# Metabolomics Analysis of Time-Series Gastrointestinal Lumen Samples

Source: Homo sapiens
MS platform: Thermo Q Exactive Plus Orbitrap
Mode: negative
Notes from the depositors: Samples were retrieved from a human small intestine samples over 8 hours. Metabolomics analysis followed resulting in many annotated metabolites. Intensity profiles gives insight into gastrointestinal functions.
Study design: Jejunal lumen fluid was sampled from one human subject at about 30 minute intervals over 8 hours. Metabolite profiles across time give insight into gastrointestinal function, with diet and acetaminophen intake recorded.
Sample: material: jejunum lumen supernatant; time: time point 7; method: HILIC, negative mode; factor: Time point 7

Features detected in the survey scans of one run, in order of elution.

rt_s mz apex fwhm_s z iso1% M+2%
538 347.156 1.1e5 3 - - -
538 71.012 9.2e4 11 - - -
538 267.145 9.2e4 3 - - -
538 112.984 6.5e5 5 - - -
538 305.050 3.3e5 24 - - -
538 556.163 1.2e5 3 1 21 -
538 372.140 8.5e4 2 - - -
538 105.018 4.1e5 6 - - -
538 89.023 3.7e5 3 - - -
538 558.179 2.3e5 3 1 16 -
538 282.035 8.8e4 3 - - -
539 173.008 6.7e5 4 1 7 -
539 457.117 1.6e5 6 - - -
539 546.214 1.4e5 3 1 22 -
539 535.150 1.1e5 4 1 27 -
540 112.984 5.5e5 3 - - -
540 87.007 1.4e5 1 - - -
541 246.109 2.6e5 3 1 10 -
541 390.869 1.1e5 56 - - -
542 377.084 3.4e5 11 1 16 29
542 129.018 2.3e5 2 - - -
542 267.071 7.9e4 3 - - -
542 387.113 3.5e5 5 1 16 -
543 89.023 4.4e5 8 - - -
543 305.064 2.2e5 3 1 11 -
543 269.087 1.3e5 3 1 9 -
543 371.118 1.6e5 3 1 16 -
543 217.047 1.4e5 9 - - -
543 325.113 9.3e4 3 - - -
543 361.090 1.1e5 3 1 24 32
543 317.146 7.9e4 3 - - -
544 112.984 6.1e5 5 - - -
544 258.181 1.4e5 3 1 13 -
544 203.066 6.2e5 3 1 8 -
544 105.018 3.6e5 2 - - -
544 311.097 1.2e5 6 1 16 -
544 61.987 9.6e4 8 - - -
545 329.108 6.6e5 8 1 12 2
545 365.084 3.2e5 8 1 15 33
545 226.995 2.2e5 13 - - -
545 286.188 1.8e5 3 1 15 -
545 87.007 1.2e5 5 - - -
545 129.018 2.1e5 9 - - -
546 224.076 1.3e5 4 1 10 -
546 332.145 9.7e4 4 1 14 -
547 133.013 3.3e5 2 - - -
547 273.120 1.3e5 3 1 12 -
547 259.104 1.0e5 3 - - -
547 290.135 9.1e4 3 - - -
547 131.045 5.6e5 4 1 4 -
548 131.045 5.2e5 2 1 4 -
548 371.082 9.8e4 3 1 16 -
548 247.093 3.5e5 3 1 9 -
549 89.023 4.1e5 13 - - -
549 519.203 1.9e5 2 1 16 -
549 457.116 1.6e5 5 - - -
549 276.119 1.2e5 4 1 13 -
550 133.013 3.8e5 3 - - -
550 246.109 3.4e5 3 1 9 -
550 111.007 1.4e5 3 - - -
550 216.098 1.2e5 3 - - -
551 101.023 1.3e5 1 - - -
551 611.203 4.6e5 2 1 23 7
551 335.059 2.4e5 3 1 12 -
551 258.181 6.1e5 3 1 15 -
551 132.866 2.5e5 35 - - -
551 535.150 2.1e5 4 1 21 -
551 639.198 1.5e5 5 1 26 10
552 406.119 2.2e5 5 1 13 -
552 135.028 1.7e5 8 - - -
552 411.111 1.0e5 5 1 14 -
552 523.187 9.2e4 5 1 22 -
552 116.927 1.5e5 2 - - -
553 61.987 7.9e4 1 - - -
553 112.984 5.1e5 7 - - -
553 105.018 2.2e5 12 - - -
553 233.077 3.6e5 3 1 10 -
553 75.007 1.4e5 2 - - -
553 274.104 1.1e5 3 1 10 -
554 202.082 5.0e5 3 1 7 -
554 203.066 6.3e5 6 1 8 2
554 317.146 2.0e5 3 1 16 -
554 87.007 1.3e5 3 - - -
554 333.141 1.1e5 4 1 12 -
555 149.044 3.4e5 8 - - -
555 129.018 1.9e5 6 - - -
555 116.927 1.6e5 8 - - -
555 111.007 1.1e5 5 1 5 -
555 549.214 8.4e4 4 1 23 -
555 172.060 7.9e4 3 - - -
556 135.028 4.7e5 4 - - -
556 342.141 2.1e5 3 1 13 -
556 377.084 1.6e5 8 1 14 29
557 373.208 1.3e5 3 1 17 -
557 135.028 6.5e5 1 - - -
557 232.093 6.5e5 3 1 9 -
557 246.109 1.5e5 3 1 10 -
557 412.146 1.2e5 2 1 13 -
557 331.125 9.4e4 4 1 15 -
558 135.047 3.0e5 1 - - -
